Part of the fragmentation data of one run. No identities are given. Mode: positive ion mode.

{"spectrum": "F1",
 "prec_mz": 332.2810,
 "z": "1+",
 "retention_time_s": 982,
 "mz_array": [78.9828, 83.0496, 83.0832, 95.0846, 119.0856, 121.1012, 125.0617, 139.0758, 160.0633, 191.1073, 198.1251, 199.1312, 235.2095, 236.0602, 240.8761, 242.1561, 248.8953, 268.1681, 279.2299, 288.1339, 297.2625, 315.1422],
 "intensity_array": [57, 100, 100, 45, 55, 36, 41, 43, 42, 46, 86, 30, 81, 40, 73, 68, 38, 47, 37, 48, 97, 24]}

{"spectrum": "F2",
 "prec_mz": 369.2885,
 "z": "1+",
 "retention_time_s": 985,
 "mz_array": [67.0542, 78.9861, 81.0699, 97.0983, 99.0234, 99.0627, 113.0376, 113.0787, 117.0376, 125.0769, 127.0381, 127.0912, 129.0709, 167.1240, 181.0665, 207.1383, 211.0909, 267.2053, 305.2357, 313.2539, 323.2256, 337.2558],
 "intensity_array": [35, 34, 34, 26, 40, 100, 36, 71, 51, 21, 84, 49, 21, 34, 29, 27, 28, 30, 35, 32, 63, 90]}

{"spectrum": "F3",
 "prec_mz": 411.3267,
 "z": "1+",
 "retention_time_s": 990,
 "mz_array": [88.0737, 97.0446, 99.0595, 101.0372, 103.0533, 113.0377, 115.0373, 127.1124, 129.0715, 141.0359, 142.0062, 159.0415, 159.1170, 167.1760, 249.2215, 281.2654, 299.2755, 321.2763, 337.2513, 348.1810, 379.2508, 411.3252],
 "intensity_array": [20, 24, 21, 12, 24, 17, 15, 10, 24, 35, 19, 11, 22, 18, 16, 51, 31, 12, 75, 10, 10, 100]}

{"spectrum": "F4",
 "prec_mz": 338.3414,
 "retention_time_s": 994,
 "mz_array": [99.0617, 149.1313, 239.2185, 283.2806, 285.2162, 293.2473, 303.2640, 305.8998, 305.9383, 306.9388, 307.0824, 307.1059, 307.1449, 307.2038, 320.2269, 321.3110, 328.8989, 335.0769, 338.3420],
 "intensity_array": [5, 3, 3, 2, 2, 1, 1, 1, 2, 2, 2, 1, 4, 1, 5, 6, 1, 1, 100]}

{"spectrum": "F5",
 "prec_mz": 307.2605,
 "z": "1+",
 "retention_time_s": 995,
 "mz_array": [64.9763, 67.0519, 81.0695, 192.9632, 198.8905, 210.9069, 214.9096, 218.9614, 225.1543, 233.0125, 239.9881, 243.1246, 243.1467, 275.1982, 276.9837, 289.1775, 289.2868],
 "intensity_array": [67, 19, 43, 11, 50, 12, 27, 20, 62, 100, 45, 32, 9, 19, 70, 20, 72]}

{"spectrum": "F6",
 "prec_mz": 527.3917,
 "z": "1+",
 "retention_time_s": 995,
 "mz_array": [83.0837, 240.9909, 257.2038, 261.1054, 282.9057, 293.2056, 309.2021, 353.0240, 379.2711, 387.8604, 399.2223, 401.8495, 415.3386, 424.7971, 435.1483, 435.3267, 471.2634, 477.2931, 480.3338, 495.3715, 509.3191, 527.3911],
 "intensity_array": [15, 12, 12, 13, 15, 12, 17, 14, 14, 25, 26, 22, 29, 17, 20, 14, 23, 15, 12, 23, 14, 100]}

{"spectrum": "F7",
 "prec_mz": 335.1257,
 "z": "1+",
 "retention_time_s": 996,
 "mz_array": [58.0642, 79.0015, 89.0563, 90.9784, 123.0438, 137.1169, 165.0480, 169.1152, 195.0567, 196.8887, 197.1071, 200.8751, 239.1369, 258.9929, 270.9437, 285.2346, 289.2143, 303.2129, 303.2575, 307.1830, 333.1466, 335.1249],
 "intensity_array": [12, 9, 10, 9, 5, 6, 5, 17, 4, 16, 9, 7, 24, 4, 4, 8, 25, 6, 5, 12, 11, 100]}

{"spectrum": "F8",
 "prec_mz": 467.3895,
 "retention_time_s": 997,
 "mz_array": [82.0718, 157.0236, 235.1714, 284.8367, 404.1445, 404.2850, 421.3293, 422.8124, 435.1492, 435.2717, 435.9538, 436.2594, 439.3203, 442.7800, 447.2049, 449.3279, 451.3403, 451.4793, 451.8607, 451.8808, 453.3204, 467.3868],
 "intensity_array": [2, 2, 4, 1, 1, 3, 2, 1, 1, 1, 3, 2, 1, 2, 1, 3, 8, 4, 3, 2, 2, 100]}

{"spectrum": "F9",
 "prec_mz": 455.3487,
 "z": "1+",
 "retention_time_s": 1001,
 "mz_array": [100.9340, 101.0579, 113.0610, 114.9708, 144.0803, 225.0880, 239.0911, 255.1815, 291.2323, 298.0819, 301.2832, 367.2505, 405.2749, 405.2971, 409.2810, 423.2859, 423.3261, 423.3961, 430.3220, 438.3115, 438.4084, 438.4422],
 "intensity_array": [22, 37, 33, 43, 40, 29, 28, 26, 22, 23, 63, 38, 27, 28, 28, 34, 100, 24, 32, 23, 32, 23]}

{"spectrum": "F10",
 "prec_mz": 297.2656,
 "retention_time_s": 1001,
 "mz_array": [83.0844, 115.0558, 163.1485, 183.0979, 183.1361, 232.8846, 235.2028, 249.9181, 251.2018, 264.9144, 264.9327, 264.9761, 265.1255, 265.1730, 265.2306, 266.0267, 266.1246, 279.1451, 279.1911, 279.2302, 279.2681, 280.7096],
 "intensity_array": [9, 11, 27, 10, 19, 11, 15, 19, 21, 27, 19, 10, 51, 25, 21, 21, 8, 23, 12, 100, 35, 24]}

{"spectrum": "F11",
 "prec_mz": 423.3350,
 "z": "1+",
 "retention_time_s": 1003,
 "mz_array": [57.0700, 59.0128, 60.0782, 71.0865, 85.0999, 97.0602, 115.0579, 117.0356, 129.0736, 135.1160, 149.0245, 157.0670, 265.1708, 297.2611, 305.2043, 313.1587, 335.2385, 367.2993, 367.3397, 383.3133, 391.3018, 405.2530],
 "intensity_array": [78, 62, 73, 77, 87, 50, 100, 71, 97, 46, 96, 55, 83, 69, 43, 47, 48, 72, 50, 45, 87, 62]}

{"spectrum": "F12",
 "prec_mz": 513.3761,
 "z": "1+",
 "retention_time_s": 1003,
 "mz_array": [89.0596, 103.0344, 177.1109, 208.9259, 214.9573, 271.1271, 313.1453, 341.8259, 353.2376, 361.1858, 370.7943, 404.7992, 417.8403, 420.8570, 423.3205, 449.7819, 450.4139, 451.1941, 459.7652, 481.2393, 495.3451, 513.3829],
 "intensity_array": [34, 35, 79, 45, 75, 31, 33, 33, 31, 78, 53, 20, 9, 17, 50, 8, 25, 44, 9, 9, 27, 100]}

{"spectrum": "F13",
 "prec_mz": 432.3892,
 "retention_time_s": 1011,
 "mz_array": [199.1120, 268.2683, 277.2037, 350.9621, 351.9683, 369.0895, 369.2072, 382.9954, 386.9308, 400.2187, 400.3122, 400.3611, 400.8255, 401.0991, 401.1291, 401.3612, 414.2271, 415.0916, 415.2305, 415.4260, 416.2702, 432.3957],
 "intensity_array": [3, 2, 5, 2, 2, 3, 7, 4, 6, 3, 5, 12, 2, 4, 3, 4, 6, 2, 2, 3, 2, 100]}

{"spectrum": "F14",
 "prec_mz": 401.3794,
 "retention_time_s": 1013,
 "mz_array": [131.0889, 151.0782, 155.1225, 159.0063, 313.2906, 322.9948, 329.2930, 331.3010, 337.2580, 354.8638, 359.0292, 363.7792, 367.3684, 368.8531, 369.2116, 369.2830, 369.3546, 370.2223, 370.2756, 382.8930, 385.3087, 401.3811],
 "intensity_array": [1, 1, 1, 1, 7, 1, 1, 1, 4, 1, 2, 2, 1, 1, 5, 17, 11, 2, 1, 1, 2, 100]}

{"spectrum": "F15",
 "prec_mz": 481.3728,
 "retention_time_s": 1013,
 "mz_array": [168.0543, 169.0557, 226.0997, 263.0849, 353.2472, 371.1019, 391.2819, 406.9813, 417.1958, 425.3015, 435.1927, 437.1519, 447.3428, 449.0944, 449.1845, 449.2113, 449.3319, 450.3229, 463.3515, 464.1333, 465.8066, 481.3671],
 "intensity_array": [1, 2, 2, 2, 2, 2, 2, 1, 2, 3, 1, 3, 3, 2, 2, 5, 10, 2, 8, 3, 1, 100]}

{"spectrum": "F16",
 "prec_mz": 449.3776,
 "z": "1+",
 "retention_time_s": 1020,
 "mz_array": [60.0818, 68.9773, 85.0975, 122.9844, 125.0343, 140.9647, 150.0280, 282.0789, 321.2566, 330.2923, 336.9489, 337.2606, 354.1618, 361.3064, 365.2383, 375.2676, 377.3153, 385.1911, 392.3338, 408.3256, 415.2443, 449.3775],
 "intensity_array": [14, 45, 12, 12, 15, 8, 7, 6, 19, 12, 13, 5, 12, 7, 5, 7, 7, 7, 6, 5, 6, 100]}

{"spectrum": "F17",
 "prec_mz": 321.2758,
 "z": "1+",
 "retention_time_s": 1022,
 "mz_array": [57.0676, 89.0576, 191.0078, 197.0921, 208.9435, 237.1897, 259.1761, 259.9895, 260.0589, 273.1045, 276.0069, 289.1375, 289.1818, 289.2053, 303.2702, 308.2403, 319.1643, 321.2737],
 "intensity_array": [10, 41, 35, 3, 17, 11, 28, 37, 2, 18, 12, 12, 35, 8, 34, 38, 10, 100]}

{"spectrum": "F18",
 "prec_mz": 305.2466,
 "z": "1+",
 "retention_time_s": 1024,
 "mz_array": [89.0597, 96.9913, 111.0442, 112.9692, 118.9629, 120.9375, 123.0421, 129.0306, 168.8683, 173.0496, 196.0979, 207.2091, 209.1398, 211.1647, 227.0578, 241.2147, 242.9820, 249.0567, 261.1095, 269.2188, 272.9890, 287.2381],
 "intensity_array": [31, 10, 22, 13, 21, 16, 33, 12, 13, 13, 26, 21, 16, 13, 36, 31, 100, 15, 12, 14, 31, 12]}

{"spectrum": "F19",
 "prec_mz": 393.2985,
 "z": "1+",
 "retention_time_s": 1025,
 "mz_array": [69.0673, 91.0223, 95.0856, 111.0777, 131.0507, 133.0866, 139.1437, 145.0660, 155.0046, 164.9275, 165.1658, 183.0144, 189.0865, 214.9146, 256.9923, 257.9120, 343.3023, 348.1429, 361.1324, 363.0140, 364.0025, 393.2979],
 "intensity_array": [4, 31, 13, 4, 16, 5, 8, 6, 4, 12, 11, 7, 7, 8, 7, 8, 13, 7, 5, 8, 4, 100]}

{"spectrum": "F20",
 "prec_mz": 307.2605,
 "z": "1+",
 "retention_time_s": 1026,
 "mz_array": [71.0844, 71.1058, 97.0971, 114.0968, 115.0704, 131.0974, 154.1185, 159.1154, 179.0684, 228.9981, 231.1066, 233.1558, 244.9741, 245.0386, 251.0209, 257.3008, 272.9973, 275.1928, 289.1773, 290.2567],
 "intensity_array": [79, 5, 52, 84, 10, 4, 16, 39, 14, 48, 19, 34, 100, 4, 55, 3, 14, 38, 36, 30]}

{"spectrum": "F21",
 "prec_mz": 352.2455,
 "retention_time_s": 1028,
 "mz_array": [81.0185, 83.0458, 164.1056, 165.1103, 193.1051, 194.1149, 206.9674, 210.1091, 238.1025, 284.2229, 303.1798, 305.9782, 306.2404, 319.9484, 320.2278, 320.9119, 321.3799, 322.2568, 327.2639, 335.3067, 350.2267, 352.2465],
 "intensity_array": [5, 4, 1, 7, 3, 3, 2, 1, 4, 2, 5, 2, 6, 5, 3, 1, 1, 1, 2, 5, 6, 100]}

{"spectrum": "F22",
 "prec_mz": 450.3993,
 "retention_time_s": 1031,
 "mz_array": [60.0790, 107.0805, 322.2540, 336.3229, 378.3225, 394.3482, 403.9745, 417.8327, 418.1537, 418.2397, 418.3582, 418.5150, 418.9184, 419.1176, 419.1557, 432.2397, 433.2892, 433.8258, 434.2697, 434.8117, 435.9641, 445.1758],
 "intensity_array": [96, 23, 97, 70, 81, 34, 65, 23, 57, 98, 53, 44, 66, 46, 100, 26, 26, 97, 44, 71, 31, 20]}

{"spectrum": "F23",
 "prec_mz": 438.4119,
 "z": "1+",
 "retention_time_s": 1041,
 "mz_array": [71.0832, 73.0650, 81.0688, 88.9520, 89.0607, 114.0798, 133.0882, 177.1134, 195.1204, 203.1086, 221.1846, 239.1468, 347.1636, 371.1585, 393.2171, 407.2312, 413.7983, 420.3325, 420.8078, 421.2784, 421.3213, 438.4130],
 "intensity_array": [2, 1, 4, 2, 13, 3, 5, 4, 1, 2, 2, 2, 1, 7, 1, 1, 3, 3, 2, 1, 2, 100]}

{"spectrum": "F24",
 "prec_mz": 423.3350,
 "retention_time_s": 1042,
 "mz_array": [86.0965, 121.0300, 160.0875, 239.1479, 315.2661, 333.2912, 351.2679, 360.2414, 366.3229, 367.3054, 367.3364, 372.3369, 391.0594, 391.2208, 391.2625, 391.3269, 397.0152, 405.3890, 406.8233, 407.3331, 407.8359, 407.9259],
 "intensity_array": [74, 84, 30, 35, 60, 38, 35, 23, 30, 76, 79, 71, 29, 77, 100, 40, 37, 24, 54, 82, 75, 25]}

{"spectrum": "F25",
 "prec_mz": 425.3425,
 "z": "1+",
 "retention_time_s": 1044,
 "mz_array": [95.0840, 97.0964, 99.0625, 101.0404, 101.0554, 103.0582, 103.0907, 117.0371, 117.0731, 119.0532, 131.0532, 134.0897, 239.1490, 240.1465, 281.2630, 295.2413, 319.2894, 322.3022, 337.2462, 351.2674, 369.2798, 425.3419],
 "intensity_array": [15, 9, 8, 10, 6, 14, 5, 24, 6, 11, 16, 8, 13, 15, 14, 24, 6, 12, 19, 46, 16, 100]}

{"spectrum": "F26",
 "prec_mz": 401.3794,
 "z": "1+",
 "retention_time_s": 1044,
 "mz_array": [58.9940, 75.0251, 89.0411, 97.0465, 99.0628, 101.0413, 113.0773, 117.0706, 123.1165, 125.0778, 127.0567, 129.0729, 131.0864, 153.1108, 167.1299, 253.2361, 281.2658, 298.2627, 313.2934, 337.2599, 338.2669, 369.2020],
 "intensity_array": [10, 17, 10, 24, 47, 8, 38, 22, 7, 10, 9, 16, 8, 9, 11, 9, 100, 7, 39, 45, 9, 13]}

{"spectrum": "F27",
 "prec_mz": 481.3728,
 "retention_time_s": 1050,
 "mz_array": [81.0308, 167.0553, 205.0836, 209.0941, 267.2634, 312.9120, 440.9783, 447.3210, 449.0868, 449.1888, 449.2317, 449.3413, 449.7826, 450.2640, 450.3362, 463.2957, 463.3539, 465.3059, 465.3473, 467.3484, 475.9820, 481.3664],
 "intensity_array": [3, 1, 1, 2, 1, 1, 2, 1, 1, 2, 2, 7, 1, 2, 1, 2, 5, 2, 2, 1, 3, 100]}

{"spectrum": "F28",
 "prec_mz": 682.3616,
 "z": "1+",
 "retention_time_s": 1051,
 "mz_array": [113.0592, 113.0779, 311.2908, 395.3293, 398.2633, 399.2689, 400.2561, 468.5337, 479.3163, 512.2513, 514.2363, 539.4667, 543.6996, 618.4557, 626.5241, 637.3083, 647.4207, 650.3420, 650.4380, 650.9431, 664.5665, 682.3621],
 "intensity_array": [33, 50, 35, 31, 78, 25, 23, 34, 27, 40, 41, 29, 25, 38, 43, 100, 40, 64, 28, 28, 37, 58]}

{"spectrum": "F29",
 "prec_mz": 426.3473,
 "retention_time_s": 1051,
 "mz_array": [62.9904, 116.0652, 173.0916, 173.1405, 339.3380, 353.3158, 367.2044, 370.2817, 373.2764, 394.3461, 395.1165, 395.4049, 409.3099, 409.3802, 410.2847, 426.3478],
 "intensity_array": [2, 1, 1, 1, 3, 1, 1, 3, 1, 1, 2, 5, 1, 1, 2, 100]}

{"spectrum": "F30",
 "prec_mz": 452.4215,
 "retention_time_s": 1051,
 "mz_array": [239.1481, 293.1527, 419.9540, 420.1006, 420.1436, 420.9001, 435.3048, 435.3685, 452.4270],
 "intensity_array": [1, 1, 2, 2, 1, 1, 2, 1, 100]}

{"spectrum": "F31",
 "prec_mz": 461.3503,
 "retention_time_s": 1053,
 "mz_array": [161.0041, 297.1678, 379.9964, 383.1588, 396.8150, 397.1692, 412.0224, 413.0307, 426.0355, 428.9462, 429.1945, 429.2455, 429.3282, 429.4392, 445.2711, 445.3143, 445.8266, 446.1863, 451.8719, 455.2721, 457.8953, 461.3558],
 "intensity_array": [4, 3, 6, 4, 4, 4, 3, 5, 4, 6, 12, 3, 4, 4, 7, 8, 10, 4, 4, 5, 3, 100]}

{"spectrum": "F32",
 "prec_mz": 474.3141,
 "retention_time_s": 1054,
 "mz_array": [169.1218, 383.3086, 400.3533, 400.3946, 406.3551, 410.1747, 425.0410, 426.0389, 428.3391, 439.1509, 439.3710, 441.3272, 442.3236, 442.4289, 443.2769, 458.3529, 458.8130, 458.8421, 459.3403, 461.0701, 472.4443, 474.3114],
 "intensity_array": [2, 2, 2, 2, 1, 1, 3, 2, 2, 1, 1, 5, 14, 1, 1, 3, 1, 1, 1, 1, 1, 100]}

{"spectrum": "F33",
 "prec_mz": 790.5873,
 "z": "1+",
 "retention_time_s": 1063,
 "mz_array": [89.0586, 131.0704, 133.0866, 135.0995, 159.0835, 175.0964, 177.1119, 219.1227, 221.1349, 280.2627, 337.3039, 422.4149, 476.3969, 485.2878, 502.2921, 540.7206, 591.3557, 602.6282, 611.8721, 723.4150, 758.5681, 790.5851],
 "intensity_array": [55, 6, 100, 13, 24, 6, 29, 9, 14, 6, 6, 6, 5, 8, 5, 7, 26, 6, 6, 5, 13, 17]}

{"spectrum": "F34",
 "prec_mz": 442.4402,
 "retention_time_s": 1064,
 "mz_array": [131.0551, 132.0508, 298.2915, 299.2768, 317.2845, 338.2539, 351.1989, 354.3569, 365.3485, 377.9126, 378.1847, 379.2151, 393.0183, 409.1901, 409.9081, 410.3368, 411.1416, 411.1832, 419.4336, 424.2858, 424.3936, 442.4429],
 "intensity_array": [3, 1, 2, 1, 1, 2, 2, 2, 2, 1, 2, 1, 4, 1, 1, 1, 1, 1, 1, 1, 2, 100]}

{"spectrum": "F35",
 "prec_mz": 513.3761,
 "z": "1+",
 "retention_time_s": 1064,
 "mz_array": [133.0850, 133.1326, 155.0135, 203.1076, 300.1637, 367.2546, 394.2851, 401.3201, 406.3290, 418.2964, 437.1812, 454.1566, 467.3463, 469.0518, 469.0818, 481.4600, 481.4909, 482.1470, 495.2175, 513.3742],
 "intensity_array": [63, 3, 32, 15, 26, 8, 4, 11, 18, 5, 13, 7, 8, 26, 3, 17, 3, 12, 17, 100]}

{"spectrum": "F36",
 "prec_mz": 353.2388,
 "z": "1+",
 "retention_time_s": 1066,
 "mz_array": [73.0087, 82.0019, 84.9595, 87.0616, 89.0568, 101.0420, 113.0609, 115.0569, 134.9393, 141.1265, 153.1275, 197.1126, 198.9379, 215.1403, 225.0831, 242.1119, 287.0095, 307.1723, 307.2460, 321.1261, 321.2115, 353.2356],
 "intensity_array": [5, 5, 100, 6, 9, 19, 5, 19, 8, 7, 12, 8, 4, 5, 6, 6, 5, 4, 16, 5, 16, 60]}

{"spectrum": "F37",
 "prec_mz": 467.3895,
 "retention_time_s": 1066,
 "mz_array": [58.0631, 283.1715, 284.1846, 285.1799, 323.3045, 363.2888, 378.2896, 407.1852, 418.7005, 435.1864, 435.2144, 438.8206, 439.8189, 443.7592, 445.2264, 446.3117, 447.3329, 450.3862, 451.3469, 451.7806, 451.8438, 467.3904],
 "intensity_array": [6, 1, 2, 1, 2, 2, 1, 2, 2, 2, 4, 2, 2, 3, 1, 3, 2, 2, 17, 3, 5, 100]}

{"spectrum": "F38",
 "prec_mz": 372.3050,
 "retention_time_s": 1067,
 "mz_array": [119.0506, 149.0210, 241.1832, 260.1955, 283.3022, 308.2461, 308.2951, 316.2738, 324.1159, 328.7742, 334.2828, 340.0523, 340.0876, 340.1962, 340.2804, 340.3414, 340.8348, 341.2016, 354.3100, 355.2562, 356.2993, 357.2928],
 "intensity_array": [24, 28, 10, 7, 11, 11, 4, 12, 24, 23, 27, 29, 23, 42, 100, 15, 7, 14, 11, 24, 10, 30]}

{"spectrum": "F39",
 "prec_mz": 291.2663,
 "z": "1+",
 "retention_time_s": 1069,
 "mz_array": [84.9609, 90.9740, 118.9795, 118.9920, 191.0204, 208.9301, 233.0656, 234.8999, 245.8415, 248.1638, 249.1797, 272.2493],
 "intensity_array": [71, 53, 13, 4, 100, 27, 14, 24, 14, 38, 39, 49]}

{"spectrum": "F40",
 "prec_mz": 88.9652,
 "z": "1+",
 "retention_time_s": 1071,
 "mz_array": [55.9331, 55.9590, 56.9415, 57.0687, 60.9577, 71.9281, 72.9387, 72.9648, 86.9505],
 "intensity_array": [67, 6, 100, 26, 19, 62, 40, 4, 43]}

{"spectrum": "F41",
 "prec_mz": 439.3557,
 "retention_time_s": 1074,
 "mz_array": [270.9450, 335.1781, 365.2909, 383.3363, 393.2946, 406.8237, 406.9281, 407.1834, 407.2518, 407.3055, 407.8113, 409.9241, 421.3456, 422.3524, 422.6580, 423.3573, 423.3914, 423.8811, 425.3055, 428.9097, 430.4885, 439.3558],
 "intensity_array": [3, 2, 2, 3, 2, 6, 2, 12, 2, 13, 4, 2, 2, 3, 2, 2, 2, 2, 2, 2, 2, 100]}

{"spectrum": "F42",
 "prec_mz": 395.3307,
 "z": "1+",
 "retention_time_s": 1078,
 "mz_array": [57.0700, 73.0430, 85.0466, 97.0462, 99.0616, 143.1253, 189.0873, 193.1936, 251.2789, 261.0377, 286.9261, 299.9039, 317.0498, 326.9851, 344.8889, 345.2145, 345.2395, 349.1151, 364.9963, 366.3458, 377.2361, 395.3326],
 "intensity_array": [100, 13, 93, 37, 82, 40, 48, 44, 24, 77, 11, 38, 8, 16, 51, 28, 11, 25, 9, 66, 10, 25]}

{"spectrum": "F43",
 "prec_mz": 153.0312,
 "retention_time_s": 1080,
 "mz_array": [75.0083, 88.9509, 90.9966, 120.9340, 120.9788, 121.0442, 121.1064, 121.1411, 133.0217, 135.0212, 135.0414, 137.8510, 139.0169, 153.0314],
 "intensity_array": [1, 36, 15, 3, 51, 70, 2, 3, 7, 28, 3, 2, 9, 100]}

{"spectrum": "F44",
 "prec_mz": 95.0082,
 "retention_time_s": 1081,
 "mz_array": [62.9811, 64.9375, 64.9945, 67.0519, 75.0021, 76.9960, 85.9916, 92.9899, 93.0418, 95.0077],
 "intensity_array": [1, 1, 5, 2, 3, 10, 12, 14, 1, 100]}

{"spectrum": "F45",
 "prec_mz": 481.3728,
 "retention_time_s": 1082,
 "mz_array": [417.0021, 421.8145, 434.0288, 448.9820, 449.0939, 449.2465, 449.3341, 457.9341, 458.8187, 460.9294, 462.9637, 463.3537, 463.8218, 465.3330, 465.3856, 465.5459, 466.1022, 466.2633, 472.8094, 473.7335, 478.1036, 481.3671],
 "intensity_array": [2, 3, 7, 4, 2, 5, 27, 3, 2, 3, 2, 15, 5, 5, 2, 4, 4, 2, 4, 7, 2, 100]}

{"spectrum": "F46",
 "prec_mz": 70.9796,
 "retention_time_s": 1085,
 "mz_array": [56.9645, 70.9794],
 "intensity_array": [7, 100]}

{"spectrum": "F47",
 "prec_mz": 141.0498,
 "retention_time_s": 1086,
 "mz_array": [56.9912, 79.0128, 89.0175, 96.9641, 97.0447, 109.0234, 109.0710, 123.0041, 124.9421, 127.0330, 141.0510],
 "intensity_array": [3, 5, 2, 5, 3, 46, 1, 3, 2, 6, 100]}

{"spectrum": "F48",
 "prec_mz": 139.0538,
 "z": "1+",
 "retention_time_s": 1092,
 "mz_array": [59.0073, 60.9846, 74.9302, 75.0031, 77.0180, 78.9504, 78.9676, 82.0487, 82.9449, 84.9563, 88.9521, 89.0183, 90.9942, 91.0327, 93.0131, 105.0128, 106.9550, 107.0282, 121.0026, 121.0421, 134.9364],
 "intensity_array": [13, 23, 35, 100, 75, 7, 5, 3, 3, 4, 9, 34, 19, 26, 9, 11, 5, 41, 15, 8, 3]}

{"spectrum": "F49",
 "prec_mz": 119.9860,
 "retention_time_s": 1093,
 "mz_array": [55.9350, 61.0252, 71.9298, 71.9725, 87.9258, 87.9593, 88.9691, 89.9389, 90.9504, 90.9788, 91.0315, 91.9300, 92.0511, 92.0823, 102.0412, 104.9528, 104.9638, 110.9831],
 "intensity_array": [37, 26, 100, 4, 57, 46, 24, 92, 12, 41, 3, 43, 57, 4, 62, 36, 43, 22]}

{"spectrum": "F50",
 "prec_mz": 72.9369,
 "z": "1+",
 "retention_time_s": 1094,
 "mz_array": [53.0390, 55.0536, 55.1044, 55.2893, 55.9328, 59.0714, 72.9377],
 "intensity_array": [19, 48, 3, 4, 33, 2, 100]}

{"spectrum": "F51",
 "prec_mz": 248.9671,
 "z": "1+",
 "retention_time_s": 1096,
 "mz_array": [84.9599, 156.8893, 158.8637, 158.9564, 170.9329, 172.9340, 174.9995, 182.9350, 184.9617, 185.0274, 194.9695, 196.9096, 198.9815, 202.9943, 204.1400, 212.9484, 213.0224, 216.9089, 216.9409, 217.0557, 230.9528, 232.9127],
 "intensity_array": [100, 14, 21, 13, 43, 15, 13, 32, 65, 20, 17, 34, 20, 21, 40, 41, 22, 28, 51, 25, 24, 13]}

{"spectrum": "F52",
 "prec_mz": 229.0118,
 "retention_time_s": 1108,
 "mz_array": [83.0207, 154.8920, 162.9743, 164.9267, 180.9890, 181.0624, 192.9635, 196.9492, 196.9655, 197.0145, 203.9566, 203.9793, 208.1604, 210.9464, 210.9778, 211.0062, 211.8824, 212.1653, 212.2262, 213.8904, 219.9210, 229.0114],
 "intensity_array": [9, 12, 11, 10, 11, 1, 8, 5, 10, 9, 10, 3, 2, 22, 8, 15, 2, 6, 4, 12, 27, 100]}

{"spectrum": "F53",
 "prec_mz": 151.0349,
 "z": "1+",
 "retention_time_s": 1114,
 "mz_array": [55.9324, 60.9847, 75.0008, 76.0037, 84.9592, 85.9615, 86.9566, 87.9601, 88.9682, 88.9985, 93.0012, 100.9293, 103.0134, 104.9948, 110.9377, 116.9614, 119.0091, 119.9002, 133.0253],
 "intensity_array": [6, 10, 4, 8, 3, 12, 34, 5, 4, 6, 7, 4, 100, 14, 11, 4, 31, 4, 31]}

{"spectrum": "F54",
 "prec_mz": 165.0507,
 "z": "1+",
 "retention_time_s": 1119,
 "mz_array": [56.9422, 68.9825, 73.0127, 84.9595, 86.9526, 88.9121, 88.9686, 88.9952, 100.9319, 101.0067, 102.9420, 103.0140, 104.9630, 104.9922, 107.0080, 117.0289, 130.9392, 132.9016, 132.9573, 133.0233, 147.0039, 147.0406],
 "intensity_array": [54, 4, 5, 8, 61, 4, 100, 5, 68, 9, 3, 18, 3, 3, 3, 9, 4, 4, 9, 7, 3, 6]}

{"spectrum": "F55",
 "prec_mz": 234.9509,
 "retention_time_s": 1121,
 "mz_array": [88.9776, 172.9179, 185.0210, 202.9326, 202.9737, 203.0248, 203.0722, 204.9052, 204.9366, 204.9986, 206.9227, 209.1707, 216.9393, 216.9766, 217.0272, 234.9501],
 "intensity_array": [2, 12, 6, 12, 1, 8, 5, 4, 23, 1, 9, 5, 26, 17, 2, 100]}

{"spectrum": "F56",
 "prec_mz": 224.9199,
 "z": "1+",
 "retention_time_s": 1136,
 "mz_array": [55.0552, 84.9599, 120.9060, 139.9357, 160.9360, 162.9163, 162.9461, 164.8955, 172.9344, 174.9527, 174.9653, 178.9118, 178.9462, 180.9262, 188.9368, 192.9390, 194.9989, 196.9168, 199.8993, 202.9602, 206.8985, 206.9798],
 "intensity_array": [28, 33, 9, 12, 24, 10, 14, 12, 7, 18, 18, 36, 9, 8, 26, 100, 7, 14, 23, 9, 9, 24]}

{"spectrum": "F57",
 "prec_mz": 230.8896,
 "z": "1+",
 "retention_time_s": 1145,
 "mz_array": [84.9577, 112.8972, 113.0462, 116.9293, 126.9251, 138.9589, 150.9640, 152.9023, 152.9155, 156.8886, 164.9790, 166.9601, 168.9734, 170.9620, 178.9097, 180.9748, 182.9397, 198.9357, 200.9441, 212.9474, 212.9775, 224.8758],
 "intensity_array": [100, 23, 6, 8, 9, 14, 30, 10, 14, 37, 5, 36, 9, 6, 12, 89, 43, 9, 13, 14, 18, 26]}

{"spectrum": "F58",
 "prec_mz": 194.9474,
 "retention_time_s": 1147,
 "mz_array": [64.9764, 84.9598, 102.9946, 116.9917, 121.0044, 130.9648, 132.9661, 134.9433, 149.0012, 150.9128, 158.9741, 158.9933, 162.9379, 162.9896, 163.9765, 166.9043, 176.9137, 176.9681, 176.9919, 177.0288, 180.8894, 180.9237],
 "intensity_array": [11, 36, 10, 10, 10, 66, 8, 15, 100, 10, 11, 6, 44, 98, 10, 19, 53, 25, 28, 16, 5, 11]}

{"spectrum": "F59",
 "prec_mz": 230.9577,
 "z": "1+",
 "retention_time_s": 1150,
 "mz_array": [58.0644, 84.9592, 88.9521, 98.9908, 138.9633, 140.9199, 150.9645, 156.8915, 166.9589, 168.9195, 172.9278, 180.9749, 182.9332, 184.9239, 186.1108, 193.9180, 194.9528, 198.8804, 198.9056, 198.9375, 198.9537, 212.9499],
 "intensity_array": [20, 18, 16, 21, 13, 13, 57, 61, 31, 16, 24, 100, 61, 15, 11, 10, 11, 17, 10, 16, 11, 30]}

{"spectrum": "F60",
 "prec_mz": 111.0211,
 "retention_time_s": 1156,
 "mz_array": [60.9876, 75.0006, 90.9977, 92.9475, 92.9764, 93.0122, 101.9735, 104.9660, 111.0230],
 "intensity_array": [3, 3, 3, 3, 4, 100, 5, 5, 52]}

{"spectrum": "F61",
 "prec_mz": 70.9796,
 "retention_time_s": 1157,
 "mz_array": [56.9627, 70.9807],
 "intensity_array": [6, 100]}

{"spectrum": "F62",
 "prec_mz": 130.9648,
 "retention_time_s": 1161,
 "mz_array": [84.9598, 86.9720, 98.9631, 100.9302, 102.9970, 113.9653, 130.9632],
 "intensity_array": [100, 17, 3, 4, 5, 4, 31]}

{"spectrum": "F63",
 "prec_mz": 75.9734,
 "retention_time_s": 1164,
 "mz_array": [67.9713, 75.9771],
 "intensity_array": [5, 100]}

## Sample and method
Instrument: 6545 Q-TOF LC/MS
Study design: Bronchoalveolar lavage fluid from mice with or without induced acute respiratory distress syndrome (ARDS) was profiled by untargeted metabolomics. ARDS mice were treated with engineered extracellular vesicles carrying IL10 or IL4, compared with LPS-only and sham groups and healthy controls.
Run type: blank
Dataset: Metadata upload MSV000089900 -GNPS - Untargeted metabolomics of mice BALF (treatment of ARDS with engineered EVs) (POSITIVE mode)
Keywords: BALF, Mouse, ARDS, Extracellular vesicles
